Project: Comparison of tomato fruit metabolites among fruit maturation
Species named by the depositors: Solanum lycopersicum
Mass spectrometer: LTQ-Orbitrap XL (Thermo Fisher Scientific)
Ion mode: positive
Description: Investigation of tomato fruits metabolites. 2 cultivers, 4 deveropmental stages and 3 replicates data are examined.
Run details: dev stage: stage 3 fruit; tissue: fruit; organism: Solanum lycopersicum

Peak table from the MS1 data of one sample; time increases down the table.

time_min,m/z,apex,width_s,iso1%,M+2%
11.30,187.133,3.6e4,9,-,-
11.33,163.039,3.1e5,14,-,-
11.33,372.129,2.6e5,14,20,-
11.33,199.299,6.7e4,50,-,-
11.33,193.071,4.8e4,16,-,-
11.33,394.244,3.8e4,14,-,-
11.36,400.218,8.5e4,11,-,-
11.36,169.662,5.4e4,16,-,-
11.36,274.201,4.9e4,16,-,-
11.39,178.175,6.6e4,11,-,-
11.39,191.107,5.6e4,20,-,-
11.42,578.201,3.7e4,13,-,-
11.42,578.225,3.4e4,16,-,-
11.42,578.247,3.4e4,25,-,-
11.45,389.181,2.2e5,13,15,-
11.45,209.117,8.8e4,16,15,-
11.45,434.238,7.2e4,13,22,-
11.45,199.303,5.3e4,11,-,-
11.45,769.409,4.8e4,15,-,-
11.45,411.163,4.0e4,13,-,-
11.45,578.299,3.4e4,13,-,-
11.48,199.301,7.5e4,16,-,-
11.51,464.213,1.8e5,11,18,-
11.51,285.133,3.7e4,13,-,-
11.55,474.260,2.2e5,11,21,-
11.55,684.235,2.1e5,13,37,-
11.55,474.176,7.3e4,13,33,-
11.55,246.170,3.8e4,109,-,-
11.58,225.112,4.0e4,20,-,-
11.58,408.223,3.7e4,11,-,-
11.58,327.080,3.4e4,16,-,-
11.61,232.191,1.5e5,13,14,-
11.61,327.099,5.4e4,9,-,-
11.61,578.409,4.7e4,13,-,-
11.61,578.258,3.8e4,22,-,-
11.64,578.526,3.7e4,12,-,-
11.64,293.117,3.4e4,11,-,-
11.67,225.149,2.9e5,13,15,-
11.67,189.127,2.8e5,11,15,-
11.67,404.228,1.3e5,14,26,-
